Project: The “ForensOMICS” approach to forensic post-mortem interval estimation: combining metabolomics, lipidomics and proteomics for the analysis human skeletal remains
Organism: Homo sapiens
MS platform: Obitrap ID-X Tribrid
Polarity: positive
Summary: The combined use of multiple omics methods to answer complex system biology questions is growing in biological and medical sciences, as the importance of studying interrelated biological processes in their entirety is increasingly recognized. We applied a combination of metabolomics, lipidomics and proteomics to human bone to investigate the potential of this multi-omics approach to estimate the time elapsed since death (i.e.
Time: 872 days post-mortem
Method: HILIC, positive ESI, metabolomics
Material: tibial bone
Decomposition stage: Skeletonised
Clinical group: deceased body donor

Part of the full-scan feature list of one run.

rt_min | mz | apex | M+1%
2.69 | 132.102 | 1.1e5 | -
2.69 | 283.263 | 1.1e5 | -
2.69 | 346.277 | 1.1e5 | -
2.69 | 578.413 | 9.9e4 | -
2.69 | 542.404 | 8.9e4 | -
2.69 | 184.985 | 8.8e4 | -
2.69 | 197.092 | 7.9e4 | -
2.69 | 228.195 | 7.4e4 | -
2.69 | 445.288 | 6.0e5 | 44
2.69 | 412.306 | 3.6e5 | -
2.69 | 281.222 | 3.0e5 | -
2.69 | 541.431 | 2.8e5 | -
2.69 | 498.379 | 2.1e5 | -
2.69 | 511.373 | 2.1e5 | -
2.69 | 271.238 | 2.0e5 | -
2.69 | 560.326 | 1.7e5 | -
2.69 | 312.195 | 1.6e5 | -
2.69 | 916.565 | 1.4e5 | -
2.69 | 295.157 | 1.2e5 | -
2.69 | 317.222 | 1.1e5 | -
2.69 | 274.273 | 1.1e5 | -
2.69 | 149.023 | 1.0e5 | -
2.69 | 263.237 | 8.9e4 | -
2.69 | 281.247 | 7.9e4 | -
2.69 | 375.264 | 7.7e4 | -
2.70 | 435.285 | 3.6e5 | -
2.70 | 425.337 | 3.6e5 | -
2.70 | 451.280 | 3.4e5 | -
2.70 | 152.070 | 3.1e5 | -
2.70 | 592.419 | 2.7e5 | -
2.70 | 400.306 | 2.5e5 | -
2.70 | 225.123 | 2.4e5 | -
2.70 | 197.128 | 2.3e5 | -
2.70 | 295.237 | 2.1e5 | -
2.70 | 436.288 | 1.8e5 | -
2.70 | 470.383 | 1.5e5 | -
2.70 | 170.117 | 1.3e5 | -
2.70 | 604.353 | 1.3e5 | -
2.70 | 528.388 | 1.1e5 | -
2.70 | 772.613 | 1.1e5 | -
